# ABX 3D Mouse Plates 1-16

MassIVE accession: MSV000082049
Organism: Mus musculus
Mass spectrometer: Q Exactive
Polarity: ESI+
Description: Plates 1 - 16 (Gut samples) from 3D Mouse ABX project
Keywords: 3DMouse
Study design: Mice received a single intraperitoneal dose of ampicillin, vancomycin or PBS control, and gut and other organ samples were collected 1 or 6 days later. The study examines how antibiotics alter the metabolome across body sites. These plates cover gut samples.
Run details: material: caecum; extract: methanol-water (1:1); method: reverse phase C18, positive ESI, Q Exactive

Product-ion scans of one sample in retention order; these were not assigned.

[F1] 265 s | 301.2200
70.0656 / 10 | 95.0856 / 7 | 107.0858 / 8 | 117.0706 / 7 | 129.0706 / 8
131.0853 / 8 | 132.0655 / 8 | 157.1009 / 7 | 171.1172 / 12 | 173.8888 / 7
199.1117 / 7 | 273.1606 / 8 | 283.2068 / 10 | 301.2165 / 100

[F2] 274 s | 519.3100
84.0808 / 1 | 86.0971 / 1 | 148.0042 / 3 | 287.1717 / 1 | 324.1432 / 1
447.2938 / 74 | 448.2964 / 8 | 519.3143 / 100

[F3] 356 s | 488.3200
86.0968 / 3 | 104.1068 / 3 | 219.9828 / 3 | 245.1555 / 3 | 428.2528 / 3
488.3177 / 100

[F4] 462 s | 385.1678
140.9848 / 30 | 155.0005 / 21 | 167.0005 / 21 | 169.0161 / 25 | 170.9953 / 20
174.9906 / 43 | 185.0109 / 23 | 189.0060 / 100 | 205.0153 / 19 | 209.0111 / 21
211.0268 / 26 | 215.0206 / 20 | 223.0270 / 21 | 385.1682 / 67

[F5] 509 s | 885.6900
59.0496 / 13 | 187.0369 / 11 | 227.7764 / 6 | 245.8253 / 6 | 400.0590 / 6
454.3419 / 100 | 455.3464 / 7 | 490.1690 / 8 | 536.0804 / 7 | 623.8660 / 7
688.4935 / 7

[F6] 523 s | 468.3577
186.0656 / 15 | 224.1153 / 3 | 305.2803 / 9 | 378.9589 / 2 | 468.3580 / 100

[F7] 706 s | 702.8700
90.9768 / 50 | 158.9644 / 57 | 226.9520 / 100 | 227.9553 / 1 | 294.9386 / 4
362.9271 / 13 | 430.9159 / 2

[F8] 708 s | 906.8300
90.9769 / 37 | 156.8645 / 4 | 158.9640 / 51 | 166.1858 / 4 | 226.9521 / 100
242.1678 / 4 | 272.3051 / 4 | 362.9283 / 20 | 364.6607 / 5 | 430.9172 / 8
481.3406 / 4 | 598.3602 / 5
